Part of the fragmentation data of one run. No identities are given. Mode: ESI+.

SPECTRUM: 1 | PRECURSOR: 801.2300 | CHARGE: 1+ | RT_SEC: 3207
| m/e | Relative intensity |
| :--- | :--- |
| 183.9939 | 100 |
| 184.9159 | 6 |
| 382.1854 | 31 |
| 414.2997 | 18 |
| 633.5846 | 8 |
| 659.5626 | 42 |
| 660.6273 | 22 |
| 678.5267 | 17 |
| 741.4916 | 17 |
| 742.5817 | 16 |
| 757.5397 | 39 |
| 758.5869 | 29 |
| 782.6320 | 75 |
| 783.6050 | 43 |

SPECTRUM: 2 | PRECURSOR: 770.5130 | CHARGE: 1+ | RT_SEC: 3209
| m/e | Relative intensity |
| :--- | :--- |
| 386.2858 | 5 |
| 505.2962 | 4 |
| 629.5973 | 20 |
| 647.5853 | 11 |
| 727.4872 | 100 |
| 728.1947 | 5 |

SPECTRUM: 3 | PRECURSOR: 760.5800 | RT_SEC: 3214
| m/e | Relative intensity |
| :--- | :--- |
| 184.0173 | 100 |
| 184.9733 | 26 |
| 186.0301 | 10 |
| 355.0588 | 16 |
| 371.0673 | 20 |
| 429.1673 | 3 |

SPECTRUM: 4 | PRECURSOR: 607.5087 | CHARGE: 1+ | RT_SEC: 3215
| m/e | Relative intensity |
| :--- | :--- |
| 169.0568 | 3 |
| 201.1221 | 4 |
| 225.1599 | 4 |
| 261.2780 | 3 |
| 265.2575 | 4 |
| 267.2018 | 5 |
| 277.2608 | 3 |
| 279.2468 | 100 |
| 281.1670 | 3 |
| 309.2577 | 4 |
| 495.3619 | 8 |
| 551.3633 | 96 |
| 589.6443 | 14 |
| 590.5123 | 5 |

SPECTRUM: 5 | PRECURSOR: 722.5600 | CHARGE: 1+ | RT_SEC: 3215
| m/e | Relative intensity |
| :--- | :--- |
| 184.0733 | 100 |
| 185.0771 | 25 |
| 186.0777 | 11 |

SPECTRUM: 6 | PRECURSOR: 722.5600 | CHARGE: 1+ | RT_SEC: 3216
| m/e | Relative intensity |
| :--- | :--- |
| 184.0372 | 100 |
| 184.9996 | 29 |
| 185.9913 | 12 |
| 362.3087 | 5 |
| 364.2145 | 4 |
| 598.6086 | 6 |

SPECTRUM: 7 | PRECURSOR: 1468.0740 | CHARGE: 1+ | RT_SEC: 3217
| m/e | Relative intensity |
| :--- | :--- |
| 720.7281 | 24 |
| 721.6112 | 100 |
| 722.7018 | 49 |
| 732.7073 | 22 |
| 733.6687 | 33 |
| 734.7323 | 44 |
| 735.7662 | 36 |
| 736.7991 | 20 |
| 746.6624 | 46 |
| 747.6852 | 61 |
| 748.7156 | 65 |
| 760.8724 | 17 |
| 761.8384 | 19 |
| 1409.2603 | 27 |

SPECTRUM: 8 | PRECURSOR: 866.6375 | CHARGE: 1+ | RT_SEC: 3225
| m/e | Relative intensity |
| :--- | :--- |
| 183.9794 | 4 |
| 605.6790 | 4 |
| 606.6050 | 10 |
| 610.4484 | 4 |
| 681.6298 | 100 |
| 682.6892 | 5 |
| 782.5338 | 5 |
| 803.7887 | 5 |
| 806.6915 | 10 |
| 807.5920 | 16 |
| 808.6274 | 14 |
| 831.7262 | 4 |
| 848.6675 | 31 |
| 849.7723 | 6 |

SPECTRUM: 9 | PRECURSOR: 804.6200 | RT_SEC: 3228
| m/e | Relative intensity |
| :--- | :--- |
| 184.0175 | 8 |
| 564.3220 | 4 |
| 619.5873 | 4 |
| 621.5450 | 18 |
| 663.5906 | 82 |
| 681.4336 | 14 |
| 745.5260 | 100 |
| 746.6093 | 16 |
| 761.4554 | 3 |
| 786.6816 | 5 |

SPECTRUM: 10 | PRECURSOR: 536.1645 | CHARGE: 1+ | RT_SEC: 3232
| m/e | Relative intensity |
| :--- | :--- |
| 147.0658 | 3 |
| 149.0450 | 55 |
| 167.0555 | 13 |
| 221.0845 | 12 |
| 223.0636 | 11 |
| 225.0429 | 4 |
| 239.0950 | 6 |
| 281.0515 | 73 |
| 299.0621 | 100 |
| 326.9661 | 6 |
| 341.0182 | 10 |
| 344.9766 | 23 |
| 359.0290 | 15 |
| 415.0372 | 45 |

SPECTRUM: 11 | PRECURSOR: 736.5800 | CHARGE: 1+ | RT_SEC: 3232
| m/e | Relative intensity |
| :--- | :--- |
| 124.9999 | 3 |
| 184.0734 | 100 |
| 185.0770 | 25 |
| 186.0777 | 10 |

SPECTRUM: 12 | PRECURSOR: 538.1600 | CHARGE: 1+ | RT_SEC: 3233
| m/e | Relative intensity |
| :--- | :--- |
| 149.0450 | 100 |
| 151.0417 | 28 |
| 167.0554 | 23 |
| 221.0844 | 14 |
| 281.0515 | 60 |
| 282.0519 | 28 |
| 283.0487 | 64 |
| 299.0621 | 81 |
| 300.0625 | 37 |
| 301.0592 | 96 |
| 344.9762 | 15 |
| 346.9745 | 43 |
| 361.0265 | 18 |
| 417.0352 | 29 |

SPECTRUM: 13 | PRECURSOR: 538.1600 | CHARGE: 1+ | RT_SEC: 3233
| m/e | Relative intensity |
| :--- | :--- |
| 281.0594 | 8 |
| 282.0517 | 5 |
| 283.0627 | 11 |
| 505.1736 | 38 |
| 521.1277 | 100 |

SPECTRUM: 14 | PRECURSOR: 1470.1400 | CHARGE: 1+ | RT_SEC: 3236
| m/e | Relative intensity |
| :--- | :--- |
| 734.6444 | 65 |
| 735.6190 | 100 |
| 736.5917 | 58 |
| 748.6090 | 10 |
| 749.6130 | 15 |
| 750.6298 | 9 |
| 918.7896 | 6 |
| 919.6833 | 5 |
| 1411.1664 | 5 |

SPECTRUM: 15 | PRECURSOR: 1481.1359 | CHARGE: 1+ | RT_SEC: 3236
| m/e | Relative intensity |
| :--- | :--- |
| 716.7325 | 6 |
| 734.6425 | 44 |
| 735.6713 | 85 |
| 736.6353 | 48 |
| 746.6265 | 47 |
| 747.6594 | 100 |
| 748.6587 | 63 |
| 749.7446 | 14 |
| 750.7189 | 9 |
| 760.7523 | 7 |
| 761.7150 | 11 |
| 762.7668 | 7 |
| 931.7588 | 6 |
| 1423.3018 | 13 |

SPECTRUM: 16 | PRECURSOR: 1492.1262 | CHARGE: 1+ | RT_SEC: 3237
| m/e | Relative intensity |
| :--- | :--- |
| 734.5969 | 78 |
| 735.6118 | 79 |
| 746.6683 | 6 |
| 747.7628 | 5 |
| 748.6344 | 10 |
| 749.7642 | 16 |
| 758.6436 | 100 |
| 759.6321 | 97 |
| 760.5699 | 5 |
| 772.6277 | 14 |
| 773.6450 | 13 |
| 917.8176 | 6 |
| 942.7743 | 6 |
| 1434.2760 | 12 |

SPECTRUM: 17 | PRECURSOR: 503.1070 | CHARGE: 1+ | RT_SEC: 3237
| m/e | Relative intensity |
| :--- | :--- |
| 147.0660 | 6 |
| 149.0450 | 100 |
| 167.0556 | 22 |
| 221.0844 | 18 |
| 239.0954 | 7 |
| 281.0515 | 54 |
| 299.0621 | 68 |
| 326.9665 | 9 |
| 341.0192 | 11 |
| 344.9768 | 41 |
| 359.0291 | 20 |
| 415.0376 | 35 |

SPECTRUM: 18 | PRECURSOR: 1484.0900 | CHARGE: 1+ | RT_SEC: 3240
| m/e | Relative intensity |
| :--- | :--- |
| 718.7240 | 32 |
| 734.5844 | 79 |
| 735.7561 | 43 |
| 736.7010 | 66 |
| 737.7780 | 51 |
| 738.7002 | 16 |
| 746.7893 | 18 |
| 747.6614 | 50 |
| 748.6512 | 100 |
| 749.6313 | 88 |
| 750.6732 | 83 |
| 766.5986 | 44 |
| 768.7067 | 14 |
| 1425.2958 | 17 |

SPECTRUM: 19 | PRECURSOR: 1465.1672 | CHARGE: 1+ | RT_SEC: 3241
| m/e | Relative intensity |
| :--- | :--- |
| 731.6825 | 59 |
| 734.6117 | 71 |
| 748.6423 | 8 |
| 917.6769 | 100 |
| 918.3020 | 4 |

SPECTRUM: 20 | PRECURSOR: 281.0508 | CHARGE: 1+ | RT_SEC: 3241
| m/e | Relative intensity |
| :--- | :--- |
| 265.0200 | 14 |
| 266.9992 | 3 |
| 281.0515 | 100 |

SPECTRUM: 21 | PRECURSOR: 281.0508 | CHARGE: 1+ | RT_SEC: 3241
| m/e | Relative intensity |
| :--- | :--- |
| 109.0563 | 38 |
| 206.0533 | 75 |
| 221.2397 | 79 |
| 222.9164 | 100 |
| 235.2026 | 92 |
| 245.1458 | 85 |
| 247.2658 | 30 |
| 265.1099 | 72 |

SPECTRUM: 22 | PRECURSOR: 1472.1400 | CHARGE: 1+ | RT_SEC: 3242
| m/e | Relative intensity |
| :--- | :--- |
| 125.0000 | 4 |
| 184.0734 | 100 |
| 185.0771 | 22 |
| 186.0778 | 11 |

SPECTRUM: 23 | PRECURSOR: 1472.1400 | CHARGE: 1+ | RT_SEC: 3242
| m/e | Relative intensity |
| :--- | :--- |
| 734.6666 | 26 |
| 735.6677 | 72 |
| 736.6654 | 100 |
| 737.6604 | 73 |
| 738.6611 | 28 |
| 748.7131 | 3 |
| 749.6475 | 11 |
| 750.6678 | 15 |
| 751.6827 | 12 |
| 752.7792 | 4 |
| 918.7644 | 3 |
| 919.8359 | 5 |
| 920.7874 | 5 |
| 1413.2559 | 7 |

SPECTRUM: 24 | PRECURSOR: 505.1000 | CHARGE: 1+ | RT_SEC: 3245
| m/e | Relative intensity |
| :--- | :--- |
| 149.0450 | 100 |
| 150.0440 | 12 |
| 151.0419 | 27 |
| 167.0550 | 26 |
| 221.0827 | 12 |
| 281.0523 | 23 |
| 283.0486 | 33 |
| 299.0620 | 44 |
| 300.0613 | 23 |
| 301.0594 | 42 |
| 344.9768 | 12 |
| 346.9744 | 46 |
| 361.0249 | 14 |
| 417.0341 | 38 |

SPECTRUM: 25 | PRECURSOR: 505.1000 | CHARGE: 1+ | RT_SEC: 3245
| m/e | Relative intensity |
| :--- | :--- |
| 221.1411 | 11 |
| 222.1773 | 6 |
| 223.1349 | 8 |
| 281.0406 | 77 |
| 282.0479 | 26 |
| 283.0547 | 100 |
| 283.9855 | 4 |
| 342.1741 | 5 |
| 343.1125 | 13 |
| 415.1022 | 6 |
| 416.1692 | 6 |
| 417.0875 | 58 |

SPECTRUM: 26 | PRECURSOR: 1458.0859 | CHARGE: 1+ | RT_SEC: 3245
| m/e | Relative intensity |
| :--- | :--- |
| 719.6880 | 19 |
| 721.8635 | 54 |
| 722.6791 | 67 |
| 723.7139 | 43 |
| 724.3380 | 20 |
| 734.7242 | 26 |
| 735.6365 | 100 |
| 736.7070 | 75 |
| 737.6160 | 50 |
| 738.6337 | 19 |
| 764.7490 | 21 |
| 766.7234 | 23 |
| 774.5569 | 16 |
| 1441.4736 | 20 |

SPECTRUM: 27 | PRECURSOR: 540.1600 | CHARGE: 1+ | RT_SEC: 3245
| m/e | Relative intensity |
| :--- | :--- |
| 149.0450 | 80 |
| 150.0437 | 20 |
| 151.0417 | 54 |
| 281.0514 | 21 |
| 283.0486 | 67 |
| 284.0485 | 29 |
| 285.0457 | 27 |
| 299.0618 | 30 |
| 300.0626 | 30 |
| 301.0590 | 100 |
| 302.0600 | 34 |
| 303.0561 | 42 |
| 346.9741 | 35 |
| 348.9717 | 28 |

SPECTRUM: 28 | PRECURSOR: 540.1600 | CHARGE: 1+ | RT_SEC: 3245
| m/e | Relative intensity |
| :--- | :--- |
| 282.9941 | 10 |
| 283.9925 | 4 |
| 284.9879 | 4 |
| 507.1087 | 35 |
| 523.1614 | 100 |

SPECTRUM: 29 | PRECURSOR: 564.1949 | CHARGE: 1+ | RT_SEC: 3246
| m/e | Relative intensity |
| :--- | :--- |
| 238.2564 | 17 |
| 276.1805 | 29 |
| 284.3539 | 22 |
| 308.3624 | 31 |
| 343.1111 | 22 |
| 370.3599 | 19 |
| 424.2785 | 16 |
| 503.1759 | 38 |
| 505.2017 | 15 |
| 516.3554 | 13 |
| 519.2714 | 100 |
| 545.5443 | 31 |
| 546.7607 | 97 |
| 547.3957 | 48 |

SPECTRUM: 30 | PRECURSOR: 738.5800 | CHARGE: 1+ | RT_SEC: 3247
| m/e | Relative intensity |
| :--- | :--- |
| 125.0000 | 3 |
| 184.0734 | 100 |
| 185.0771 | 42 |
| 186.0778 | 48 |
| 187.0811 | 12 |

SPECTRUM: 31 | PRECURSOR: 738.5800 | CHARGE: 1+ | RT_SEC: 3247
| m/e | Relative intensity |
| :--- | :--- |
| 184.0133 | 100 |
| 185.0004 | 57 |
| 186.0099 | 61 |
| 186.9779 | 17 |
| 679.5284 | 10 |

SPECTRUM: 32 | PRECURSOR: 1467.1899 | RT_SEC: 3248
| m/e | Relative intensity |
| :--- | :--- |
| 731.6265 | 38 |
| 732.6671 | 84 |
| 733.6606 | 74 |
| 734.6890 | 78 |
| 735.5991 | 100 |
| 736.7363 | 65 |
| 746.6930 | 13 |
| 747.7672 | 13 |
| 915.6675 | 15 |
| 917.0184 | 10 |
| 917.8173 | 12 |
| 918.6979 | 81 |
| 919.7389 | 47 |
| 1449.3206 | 11 |

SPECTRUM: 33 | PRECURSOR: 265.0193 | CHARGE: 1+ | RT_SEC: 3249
| m/e | Relative intensity |
| :--- | :--- |
| 105.0981 | 9 |
| 113.0848 | 16 |
| 122.9669 | 16 |
| 151.0574 | 14 |
| 169.0139 | 19 |
| 181.1736 | 14 |
| 207.2349 | 62 |
| 208.1751 | 19 |
| 209.0319 | 33 |
| 219.1273 | 18 |
| 237.0538 | 25 |
| 246.1474 | 24 |
| 247.2354 | 100 |
| 248.0863 | 23 |

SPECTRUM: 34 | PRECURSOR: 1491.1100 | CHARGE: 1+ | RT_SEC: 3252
| m/e | Relative intensity |
| :--- | :--- |
| 551.6639 | 4 |
| 573.5193 | 16 |
| 574.5396 | 10 |
| 697.5565 | 19 |
| 698.6165 | 18 |
| 748.7286 | 9 |
| 749.6583 | 11 |
| 756.6052 | 98 |
| 757.6146 | 100 |

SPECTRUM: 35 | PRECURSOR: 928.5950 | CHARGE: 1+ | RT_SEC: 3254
| m/e | Relative intensity |
| :--- | :--- |
| 568.7035 | 34 |
| 586.7106 | 27 |
| 599.5180 | 26 |
| 604.7218 | 100 |
| 632.7783 | 26 |
| 671.5587 | 17 |
| 734.6121 | 36 |
| 741.6686 | 22 |
| 799.5886 | 23 |
| 859.4734 | 17 |
| 867.8027 | 20 |
| 869.6580 | 72 |
| 910.7988 | 77 |
| 911.7285 | 41 |

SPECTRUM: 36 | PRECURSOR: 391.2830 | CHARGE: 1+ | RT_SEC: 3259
| m/e | Relative intensity |
| :--- | :--- |
| 113.1223 | 33 |
| 148.9504 | 100 |
| 166.9485 | 21 |
| 260.9776 | 20 |
| 279.0791 | 90 |
| 293.2755 | 7 |
| 373.3339 | 5 |

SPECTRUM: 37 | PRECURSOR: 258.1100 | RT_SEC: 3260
| m/e | Relative intensity |
| :--- | :--- |
| 100.0522 | 8 |
| 104.1369 | 59 |
| 128.1062 | 6 |
| 150.1175 | 8 |
| 168.0426 | 5 |
| 198.2003 | 20 |
| 201.0415 | 4 |
| 205.2479 | 13 |
| 213.1943 | 5 |
| 216.2246 | 15 |
| 226.1913 | 5 |
| 231.2394 | 7 |
| 240.2052 | 84 |
| 241.2345 | 100 |

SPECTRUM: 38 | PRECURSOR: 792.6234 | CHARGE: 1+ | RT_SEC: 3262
| m/e | Relative intensity |
| :--- | :--- |
| 184.0239 | 37 |
| 607.7028 | 4 |
| 651.5635 | 100 |
| 734.6329 | 48 |

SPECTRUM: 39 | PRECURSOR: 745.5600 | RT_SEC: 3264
| m/e | Relative intensity |
| :--- | :--- |
| 143.0816 | 3 |
| 184.0733 | 100 |
| 185.0770 | 9 |
| 297.1338 | 3 |
| 301.1122 | 4 |
| 336.2035 | 4 |
| 562.4800 | 15 |

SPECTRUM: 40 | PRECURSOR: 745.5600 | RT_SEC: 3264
| m/e | Relative intensity |
| :--- | :--- |
| 184.0309 | 100 |
| 185.0980 | 14 |
| 478.4452 | 6 |
| 562.6727 | 28 |
| 686.5552 | 78 |

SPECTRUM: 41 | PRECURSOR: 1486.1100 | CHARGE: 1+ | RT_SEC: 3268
| m/e | Relative intensity |
| :--- | :--- |
| 734.6295 | 56 |
| 735.6417 | 71 |
| 736.7328 | 46 |
| 748.8691 | 15 |
| 749.8496 | 26 |
| 750.7147 | 67 |
| 751.6510 | 100 |
| 752.7142 | 78 |
| 765.7024 | 9 |
| 768.6486 | 9 |
| 919.7085 | 11 |
| 935.5803 | 8 |
| 1119.2924 | 19 |
| 1427.3256 | 16 |

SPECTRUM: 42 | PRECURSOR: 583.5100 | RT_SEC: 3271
| m/e | Relative intensity |
| :--- | :--- |
| 201.0800 | 7 |
| 203.1929 | 6 |
| 261.2442 | 7 |
| 267.2115 | 6 |
| 269.1384 | 22 |
| 277.1730 | 7 |
| 279.1729 | 100 |
| 285.0788 | 16 |
| 287.1479 | 7 |
| 399.4803 | 5 |
| 491.5647 | 19 |
| 509.4489 | 9 |
| 565.4789 | 34 |
| 566.1262 | 6 |

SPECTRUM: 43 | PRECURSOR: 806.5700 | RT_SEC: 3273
| m/e | Relative intensity |
| :--- | :--- |
| 184.0203 | 100 |
| 623.5565 | 10 |
| 665.6724 | 7 |
| 683.6077 | 3 |
| 746.5376 | 6 |
| 747.5358 | 60 |
| 748.5656 | 6 |
| 788.5070 | 9 |

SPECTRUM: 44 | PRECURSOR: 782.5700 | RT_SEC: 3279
| m/e | Relative intensity |
| :--- | :--- |
| 183.9801 | 100 |
| 599.5204 | 9 |
| 641.6360 | 6 |
| 722.5781 | 11 |
| 723.5502 | 56 |
| 724.5736 | 6 |

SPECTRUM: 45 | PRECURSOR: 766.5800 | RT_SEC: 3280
| m/e | Relative intensity |
| :--- | :--- |
| 184.0716 | 100 |
| 478.3783 | 3 |
| 526.4048 | 9 |
| 625.5626 | 43 |
| 706.5875 | 5 |
| 707.5665 | 11 |

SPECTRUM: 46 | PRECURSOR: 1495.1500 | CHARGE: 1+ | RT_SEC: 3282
| m/e | Relative intensity |
| :--- | :--- |
| 734.6204 | 82 |
| 735.6401 | 89 |
| 748.6698 | 14 |
| 749.6515 | 15 |
| 760.6568 | 89 |
| 761.6241 | 100 |
| 774.5714 | 18 |
| 775.7454 | 14 |
| 917.7643 | 5 |
| 918.7655 | 7 |
| 943.7769 | 6 |
| 944.7897 | 6 |
| 1128.1802 | 9 |
| 1436.0996 | 9 |

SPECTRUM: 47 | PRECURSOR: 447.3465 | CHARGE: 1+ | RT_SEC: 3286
| m/e | Relative intensity |
| :--- | :--- |
| 85.0837 | 17 |
| 99.0802 | 15 |
| 141.0486 | 68 |
| 148.9654 | 4 |
| 289.0482 | 100 |
| 289.7103 | 3 |
| 307.1393 | 33 |
| 431.0149 | 5 |

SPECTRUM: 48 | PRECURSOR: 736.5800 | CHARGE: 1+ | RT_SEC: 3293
| m/e | Relative intensity |
| :--- | :--- |
| 184.0733 | 100 |
| 185.0769 | 27 |
| 186.0778 | 12 |

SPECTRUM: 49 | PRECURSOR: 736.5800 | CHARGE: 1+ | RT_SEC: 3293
| m/e | Relative intensity |
| :--- | :--- |
| 184.0589 | 100 |
| 185.0523 | 30 |
| 186.0235 | 12 |

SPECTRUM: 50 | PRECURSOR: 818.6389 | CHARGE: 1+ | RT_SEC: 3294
| m/e | Relative intensity |
| :--- | :--- |
| 183.9766 | 61 |
| 184.7904 | 3 |
| 562.3318 | 4 |
| 633.6206 | 20 |
| 677.6096 | 75 |
| 758.5956 | 31 |
| 759.5824 | 43 |
| 760.7159 | 100 |
| 800.5991 | 7 |

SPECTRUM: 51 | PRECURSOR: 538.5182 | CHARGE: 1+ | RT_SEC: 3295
| m/e | Relative intensity |
| :--- | :--- |
| 149.0450 | 46 |
| 151.0416 | 14 |
| 167.0556 | 10 |
| 184.0733 | 100 |
| 281.0515 | 31 |
| 282.0522 | 15 |
| 283.0486 | 34 |
| 299.0619 | 42 |
| 300.0630 | 17 |
| 301.0591 | 47 |
| 344.9755 | 8 |
| 346.9745 | 20 |
| 361.0249 | 10 |
| 417.0357 | 22 |

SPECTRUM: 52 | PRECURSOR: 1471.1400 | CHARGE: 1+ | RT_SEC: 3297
| m/e | Relative intensity |
| :--- | :--- |
| 734.6198 | 41 |
| 735.6484 | 97 |
| 736.6035 | 100 |
| 737.5773 | 41 |
| 748.5941 | 7 |
| 749.6156 | 15 |
| 750.6047 | 13 |
| 751.6420 | 7 |
| 918.6737 | 5 |
| 919.7023 | 7 |
| 920.6870 | 5 |
| 1412.1936 | 7 |

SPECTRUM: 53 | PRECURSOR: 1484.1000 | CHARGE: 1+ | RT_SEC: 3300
| m/e | Relative intensity |
| :--- | :--- |
| 184.0735 | 100 |
| 297.0717 | 6 |
| 364.8481 | 6 |
| 498.9480 | 6 |
| 736.6831 | 6 |
| 885.4672 | 6 |
| 1121.4476 | 6 |
| 1157.8306 | 13 |
| 1183.8240 | 8 |
| 1184.7776 | 10 |
| 1185.6560 | 6 |
| 1191.0426 | 7 |
| 1262.6365 | 9 |
| 1297.3051 | 27 |

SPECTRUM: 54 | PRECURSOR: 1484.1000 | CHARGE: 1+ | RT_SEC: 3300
| m/e | Relative intensity |
| :--- | :--- |
| 572.6774 | 5 |
| 734.5680 | 46 |
| 735.6333 | 32 |
| 736.8130 | 13 |
| 748.6846 | 21 |
| 749.6957 | 20 |
| 750.5946 | 100 |
| 764.7363 | 12 |
| 907.1049 | 7 |
| 1229.9956 | 7 |
| 1232.2520 | 9 |
| 1301.5349 | 6 |
| 1332.7758 | 5 |
| 1466.1980 | 9 |

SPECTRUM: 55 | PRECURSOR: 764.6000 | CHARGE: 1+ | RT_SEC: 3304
| m/e | Relative intensity |
| :--- | :--- |
| 124.9999 | 3 |
| 184.0734 | 100 |
| 185.0771 | 37 |
| 186.0778 | 39 |
| 187.0812 | 9 |

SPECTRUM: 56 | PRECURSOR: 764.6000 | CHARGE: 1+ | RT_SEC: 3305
| m/e | Relative intensity |
| :--- | :--- |
| 183.9983 | 100 |
| 184.9875 | 48 |
| 185.9922 | 47 |
| 187.0046 | 11 |
| 623.5272 | 12 |
| 705.4990 | 7 |
| 746.5061 | 4 |

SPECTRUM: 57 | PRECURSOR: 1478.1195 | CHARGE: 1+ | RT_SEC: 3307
| m/e | Relative intensity |
| :--- | :--- |
| 718.6671 | 10 |
| 734.6150 | 54 |
| 744.6549 | 100 |
| 748.6404 | 13 |
| 758.6655 | 9 |
| 760.6400 | 6 |
| 917.7178 | 10 |
| 927.7820 | 4 |
| 1419.2850 | 7 |

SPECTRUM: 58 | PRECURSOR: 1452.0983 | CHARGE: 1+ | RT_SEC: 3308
| m/e | Relative intensity |
| :--- | :--- |
| 692.6605 | 41 |
| 717.6238 | 8 |
| 718.7354 | 100 |
| 732.7156 | 13 |
| 734.6674 | 86 |
| 748.6068 | 19 |
| 760.7333 | 14 |
| 762.7228 | 6 |
| 828.5474 | 4 |
| 901.7097 | 9 |
| 917.7666 | 9 |
| 943.7031 | 6 |
| 1269.1343 | 6 |
| 1393.9326 | 6 |

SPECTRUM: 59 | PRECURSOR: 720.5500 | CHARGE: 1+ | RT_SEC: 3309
| m/e | Relative intensity |
| :--- | :--- |
| 169.9903 | 3 |
| 184.0591 | 34 |
| 551.5693 | 100 |
| 577.5941 | 7 |
| 578.6016 | 10 |
| 579.5725 | 69 |

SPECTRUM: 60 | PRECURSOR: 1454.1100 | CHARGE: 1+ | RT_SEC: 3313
| m/e | Relative intensity |
| :--- | :--- |
| 718.7668 | 11 |
| 719.7056 | 18 |
| 720.6709 | 90 |
| 734.6270 | 100 |
| 735.5972 | 6 |
| 748.7052 | 20 |
| 760.5679 | 4 |
| 903.7661 | 5 |
| 917.8708 | 4 |
| 1314.1638 | 4 |
| 1394.1948 | 3 |
| 1395.2736 | 11 |

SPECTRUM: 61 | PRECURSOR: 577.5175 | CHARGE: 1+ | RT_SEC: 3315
| m/e | Relative intensity |
| :--- | :--- |
| 135.0193 | 7 |
| 137.0501 | 5 |
| 149.0376 | 6 |
| 151.0974 | 5 |
| 163.1377 | 5 |
| 165.1541 | 4 |
| 221.1986 | 5 |
| 239.1700 | 48 |
| 247.1763 | 23 |
| 265.1745 | 100 |
| 321.2589 | 17 |
| 503.4985 | 13 |
| 521.5579 | 4 |
| 559.4112 | 5 |

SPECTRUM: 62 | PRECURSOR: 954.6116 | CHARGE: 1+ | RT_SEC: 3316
| m/e | Relative intensity |
| :--- | :--- |
| 348.2593 | 22 |
| 477.9294 | 21 |
| 612.6533 | 60 |
| 630.4452 | 27 |
| 715.5244 | 24 |
| 744.4989 | 73 |
| 760.6921 | 22 |
| 775.6348 | 28 |
| 792.6517 | 26 |
| 837.7803 | 23 |
| 894.6125 | 35 |
| 918.6531 | 32 |
| 936.9231 | 100 |
| 944.1924 | 25 |

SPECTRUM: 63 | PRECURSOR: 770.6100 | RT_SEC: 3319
| m/e | Relative intensity |
| :--- | :--- |
| 183.9796 | 100 |
| 184.8736 | 6 |
| 627.6259 | 5 |
| 628.6182 | 10 |
| 629.5819 | 64 |
| 711.4740 | 4 |
| 727.5017 | 5 |

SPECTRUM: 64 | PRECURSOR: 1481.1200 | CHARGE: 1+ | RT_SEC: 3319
| m/e | Relative intensity |
| :--- | :--- |
| 720.6880 | 63 |
| 721.7095 | 44 |
| 734.0206 | 13 |
| 734.8113 | 55 |
| 735.7095 | 40 |
| 736.7095 | 15 |
| 744.8170 | 13 |
| 746.5778 | 100 |
| 747.6955 | 84 |
| 748.8513 | 14 |
| 749.8528 | 23 |
| 760.6538 | 74 |
| 761.7528 | 76 |
| 1422.1282 | 39 |

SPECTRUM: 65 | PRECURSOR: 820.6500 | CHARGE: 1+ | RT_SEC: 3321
| m/e | Relative intensity |
| :--- | :--- |
| 184.0377 | 100 |
| 635.6768 | 3 |
| 651.6138 | 41 |
| 677.6748 | 3 |
| 678.7014 | 9 |
| 679.6433 | 63 |
| 749.6951 | 3 |
| 761.6832 | 9 |
| 762.6820 | 23 |
| 802.6334 | 9 |

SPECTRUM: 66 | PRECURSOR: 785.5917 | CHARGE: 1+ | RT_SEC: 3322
| m/e | Relative intensity |
| :--- | :--- |
| 184.0199 | 100 |
| 185.0099 | 6 |
| 602.5848 | 4 |
| 725.5664 | 7 |
| 726.5822 | 31 |
| 727.5685 | 10 |

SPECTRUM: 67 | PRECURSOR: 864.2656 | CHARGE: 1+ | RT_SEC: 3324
| m/e | Relative intensity |
| :--- | :--- |
| 104.1072 | 39 |
| 146.9825 | 21 |
| 184.0735 | 100 |
| 186.0784 | 14 |
| 203.1157 | 7 |
| 237.0789 | 13 |
| 355.0711 | 16 |
| 359.0324 | 11 |
| 379.8320 | 8 |
| 577.5259 | 17 |
| 599.4985 | 31 |
| 723.4864 | 13 |
| 747.6693 | 8 |
| 782.5491 | 10 |

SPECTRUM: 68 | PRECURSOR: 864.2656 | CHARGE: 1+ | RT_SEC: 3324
| m/e | Relative intensity |
| :--- | :--- |
| 267.0671 | 8 |
| 281.0611 | 17 |
| 341.1173 | 10 |
| 355.0632 | 100 |
| 371.1544 | 19 |
| 429.0865 | 27 |
| 445.1013 | 26 |
| 503.1451 | 35 |
| 519.2577 | 10 |
| 577.2089 | 14 |
| 782.6281 | 64 |
| 814.4021 | 20 |
| 815.2400 | 89 |
| 829.2266 | 37 |

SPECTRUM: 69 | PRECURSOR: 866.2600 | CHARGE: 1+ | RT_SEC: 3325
| m/e | Relative intensity |
| :--- | :--- |
| 355.0577 | 67 |
| 356.0411 | 31 |
| 357.0412 | 43 |
| 371.0686 | 12 |
| 373.0671 | 10 |
| 431.0656 | 15 |
| 445.2226 | 11 |
| 447.1175 | 14 |
| 505.1111 | 18 |
| 579.0753 | 14 |
| 783.5515 | 14 |
| 816.4554 | 25 |
| 817.2339 | 100 |
| 831.3016 | 32 |

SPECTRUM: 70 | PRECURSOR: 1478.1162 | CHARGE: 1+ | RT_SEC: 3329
| m/e | Relative intensity |
| :--- | :--- |
| 719.6969 | 17 |
| 720.6631 | 80 |
| 734.6375 | 66 |
| 735.6501 | 20 |
| 736.6692 | 11 |
| 744.7125 | 16 |
| 745.6761 | 33 |
| 746.6243 | 75 |
| 748.7430 | 11 |
| 760.6708 | 100 |
| 761.7889 | 17 |
| 774.7703 | 13 |
| 917.8987 | 7 |
| 1421.1715 | 15 |

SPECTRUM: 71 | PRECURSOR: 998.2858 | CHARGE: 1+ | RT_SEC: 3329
| m/e | Relative intensity |
| :--- | :--- |
| 267.0374 | 6 |
| 280.9883 | 21 |
| 325.1581 | 4 |
| 341.0818 | 15 |
| 354.9995 | 31 |
| 371.1653 | 17 |
| 429.0454 | 63 |
| 430.0212 | 5 |
| 445.1963 | 14 |
| 503.1363 | 40 |
| 519.2081 | 5 |
| 741.2412 | 4 |
| 962.5535 | 31 |
| 963.3464 | 100 |

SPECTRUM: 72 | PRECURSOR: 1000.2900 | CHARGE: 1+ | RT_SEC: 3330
| m/e | Relative intensity |
| :--- | :--- |
| 281.0447 | 19 |
| 341.0954 | 10 |
| 355.1346 | 18 |
| 356.0344 | 18 |
| 371.1885 | 15 |
| 429.1180 | 30 |
| 430.0315 | 10 |
| 431.0943 | 29 |
| 503.0666 | 19 |
| 504.2119 | 16 |
| 505.1631 | 28 |
| 963.4890 | 7 |
| 964.7357 | 18 |
| 965.3512 | 100 |

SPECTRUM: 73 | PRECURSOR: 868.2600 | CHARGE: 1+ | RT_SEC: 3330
| m/e | Relative intensity |
| :--- | :--- |
| 355.1037 | 32 |
| 356.0429 | 26 |
| 357.0911 | 39 |
| 358.1880 | 20 |
| 359.0827 | 15 |
| 373.1059 | 20 |
| 431.1799 | 14 |
| 447.2219 | 12 |
| 505.1947 | 14 |
| 507.1477 | 17 |
| 579.1910 | 13 |
| 818.2131 | 22 |
| 819.2576 | 100 |
| 833.3749 | 34 |

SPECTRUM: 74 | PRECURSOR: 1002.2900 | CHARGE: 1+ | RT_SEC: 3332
| m/e | Relative intensity |
| :--- | :--- |
| 271.0894 | 8 |
| 282.1000 | 10 |
| 283.1182 | 10 |
| 355.2724 | 7 |
| 357.2136 | 13 |
| 373.2889 | 7 |
| 430.2231 | 12 |
| 431.1132 | 11 |
| 433.3405 | 7 |
| 448.2076 | 9 |
| 505.1797 | 33 |
| 522.3440 | 11 |
| 965.8486 | 24 |
| 967.3058 | 100 |

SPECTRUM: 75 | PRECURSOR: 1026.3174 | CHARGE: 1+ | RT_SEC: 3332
| m/e | Relative intensity |
| :--- | :--- |
| 281.0159 | 43 |
| 341.0347 | 22 |
| 342.1506 | 20 |
| 355.1039 | 82 |
| 356.1351 | 41 |
| 371.1298 | 41 |
| 372.0574 | 23 |
| 429.2139 | 100 |
| 430.1420 | 53 |
| 446.1972 | 23 |
| 503.1703 | 74 |
| 504.2052 | 38 |
| 963.7408 | 41 |
| 964.4436 | 45 |

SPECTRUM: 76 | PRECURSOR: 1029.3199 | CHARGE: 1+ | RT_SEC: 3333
| m/e | Relative intensity |
| :--- | :--- |
| 281.1012 | 44 |
| 282.0555 | 37 |
| 355.1706 | 49 |
| 357.1238 | 71 |
| 373.1504 | 38 |
| 429.2468 | 70 |
| 430.2307 | 90 |
| 431.0994 | 69 |
| 432.1476 | 57 |
| 504.1723 | 73 |
| 505.2859 | 58 |
| 506.2219 | 56 |
| 965.6929 | 41 |
| 966.3199 | 100 |

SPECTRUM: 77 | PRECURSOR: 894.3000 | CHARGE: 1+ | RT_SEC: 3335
| m/e | Relative intensity |
| :--- | :--- |
| 281.1223 | 22 |
| 355.0020 | 100 |
| 356.0568 | 47 |
| 357.0014 | 57 |
| 371.1685 | 38 |
| 445.2053 | 28 |
| 447.1555 | 30 |
| 505.1584 | 20 |
| 519.2943 | 18 |
| 709.7100 | 22 |
| 816.6427 | 40 |
| 817.3569 | 98 |
| 831.3721 | 54 |
| 836.7825 | 19 |

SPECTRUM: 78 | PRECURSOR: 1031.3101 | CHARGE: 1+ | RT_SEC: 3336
| m/e | Relative intensity |
| :--- | :--- |
| 281.1217 | 46 |
| 355.0497 | 52 |
| 358.2018 | 64 |
| 372.1968 | 41 |
| 373.2538 | 39 |
| 429.1238 | 62 |
| 430.1220 | 87 |
| 431.3605 | 92 |
| 432.1605 | 60 |
| 449.2373 | 41 |
| 504.1016 | 47 |
| 505.1823 | 62 |
| 506.0921 | 42 |
| 968.2904 | 100 |

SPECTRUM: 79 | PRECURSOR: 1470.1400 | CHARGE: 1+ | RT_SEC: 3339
| m/e | Relative intensity |
| :--- | :--- |
| 734.6106 | 54 |
| 735.5994 | 100 |
| 736.6085 | 55 |
| 748.6877 | 7 |
| 749.6578 | 15 |
| 750.6100 | 7 |
| 918.7371 | 7 |
| 919.6456 | 5 |
| 1411.1979 | 6 |

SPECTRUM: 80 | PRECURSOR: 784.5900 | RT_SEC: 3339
| m/e | Relative intensity |
| :--- | :--- |
| 184.0257 | 18 |
| 600.5713 | 15 |
| 601.5593 | 8 |
| 723.6693 | 10 |
| 724.6060 | 100 |
| 725.5353 | 54 |

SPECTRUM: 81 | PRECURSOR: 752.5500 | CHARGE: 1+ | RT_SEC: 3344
| m/e | Relative intensity |
| :--- | :--- |
| 364.2501 | 17 |
| 365.2487 | 22 |
| 366.2388 | 11 |
| 387.2956 | 4 |
| 388.2780 | 12 |
| 389.3021 | 7 |
| 390.2807 | 8 |
| 391.2924 | 8 |
| 392.2816 | 6 |
| 416.2675 | 4 |
| 611.5693 | 100 |
| 734.6006 | 14 |

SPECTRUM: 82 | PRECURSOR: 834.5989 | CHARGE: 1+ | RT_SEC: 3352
| m/e | Relative intensity |
| :--- | :--- |
| 184.0329 | 100 |
| 649.6161 | 3 |
| 650.6895 | 8 |
| 651.5724 | 3 |
| 773.6080 | 5 |
| 774.5740 | 61 |
| 775.6321 | 22 |

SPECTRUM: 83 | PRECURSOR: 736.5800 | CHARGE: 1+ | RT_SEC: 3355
| m/e | Relative intensity |
| :--- | :--- |
| 184.0734 | 100 |
| 185.0771 | 26 |
| 186.0778 | 11 |

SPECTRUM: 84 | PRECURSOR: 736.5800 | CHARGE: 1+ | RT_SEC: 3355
| m/e | Relative intensity |
| :--- | :--- |
| 184.0170 | 100 |
| 185.0356 | 31 |
| 186.0251 | 11 |

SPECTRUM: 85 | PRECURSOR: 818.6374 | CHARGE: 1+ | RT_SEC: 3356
| m/e | Relative intensity |
| :--- | :--- |
| 184.0332 | 15 |
| 633.7196 | 10 |
| 677.6083 | 51 |
| 759.4757 | 4 |
| 760.6558 | 100 |
| 761.2833 | 8 |
| 800.5724 | 11 |
| 801.8221 | 3 |

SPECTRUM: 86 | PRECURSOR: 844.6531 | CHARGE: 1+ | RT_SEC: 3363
| m/e | Relative intensity |
| :--- | :--- |
| 184.0977 | 14 |
| 659.6527 | 43 |
| 661.4124 | 3 |
| 703.5979 | 100 |
| 784.6221 | 4 |
| 785.5538 | 10 |
| 786.6586 | 13 |
| 800.6664 | 4 |
| 808.6354 | 3 |
| 826.8103 | 32 |
| 844.6583 | 8 |

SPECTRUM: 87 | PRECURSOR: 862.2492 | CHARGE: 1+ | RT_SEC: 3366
| m/e | Relative intensity |
| :--- | :--- |
| 184.0007 | 100 |
| 184.8319 | 3 |
| 281.0299 | 3 |
| 341.0284 | 6 |
| 355.1176 | 7 |
| 371.1846 | 14 |
| 429.1145 | 10 |
| 445.1389 | 13 |
| 655.5571 | 5 |
| 677.5494 | 6 |
| 775.6403 | 6 |
| 802.7163 | 6 |
| 843.9338 | 12 |
| 844.7423 | 4 |

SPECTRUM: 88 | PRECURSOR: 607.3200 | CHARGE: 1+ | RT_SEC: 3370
| m/e | Relative intensity |
| :--- | :--- |
| 241.0438 | 26 |
| 272.1870 | 27 |
| 279.0922 | 56 |
| 280.1321 | 57 |
| 281.1080 | 24 |
| 297.1689 | 22 |
| 298.1259 | 32 |
| 335.1896 | 36 |
| 336.1964 | 65 |
| 337.2082 | 53 |
| 494.2584 | 48 |
| 495.2589 | 34 |
| 550.3575 | 60 |
| 551.3157 | 100 |

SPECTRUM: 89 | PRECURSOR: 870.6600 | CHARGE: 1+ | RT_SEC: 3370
| m/e | Relative intensity |
| :--- | :--- |
| 184.0540 | 22 |
| 685.1385 | 8 |
| 685.7611 | 57 |
| 686.7942 | 7 |
| 687.6533 | 11 |
| 729.6484 | 100 |
| 788.6057 | 7 |
| 810.5883 | 10 |
| 811.5538 | 50 |
| 812.6578 | 81 |
| 834.7863 | 8 |
| 843.6161 | 6 |
| 852.7594 | 54 |
| 853.7731 | 7 |

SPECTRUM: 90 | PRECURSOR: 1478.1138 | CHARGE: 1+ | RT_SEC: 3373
| m/e | Relative intensity |
| :--- | :--- |
| 667.8623 | 7 |
| 692.7382 | 6 |
| 718.6027 | 34 |
| 732.8365 | 13 |
| 734.6799 | 55 |
| 744.7026 | 100 |
| 748.7214 | 15 |
| 758.7106 | 21 |
| 760.6940 | 37 |
| 774.8348 | 8 |
| 917.8352 | 16 |
| 943.8221 | 6 |
| 1419.1647 | 5 |
| 1460.2080 | 9 |

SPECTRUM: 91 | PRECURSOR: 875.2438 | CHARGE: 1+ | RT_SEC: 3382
| m/e | Relative intensity |
| :--- | :--- |
| 184.0128 | 49 |
| 292.1930 | 24 |
| 478.4554 | 16 |
| 506.4157 | 10 |
| 591.3524 | 12 |
| 618.3003 | 11 |
| 690.7515 | 14 |
| 691.6208 | 11 |
| 692.5958 | 12 |
| 814.5770 | 44 |
| 815.5856 | 100 |
| 816.6333 | 66 |
| 856.6522 | 58 |
| 857.6644 | 69 |

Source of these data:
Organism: Mus musculus
MS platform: LTQ Orbitrap Velos
Material: lung
Time: 4 days
Method: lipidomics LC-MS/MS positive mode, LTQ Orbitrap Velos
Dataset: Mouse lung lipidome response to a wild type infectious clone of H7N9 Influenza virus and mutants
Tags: omics, lipidomics, H7N9
MassIVE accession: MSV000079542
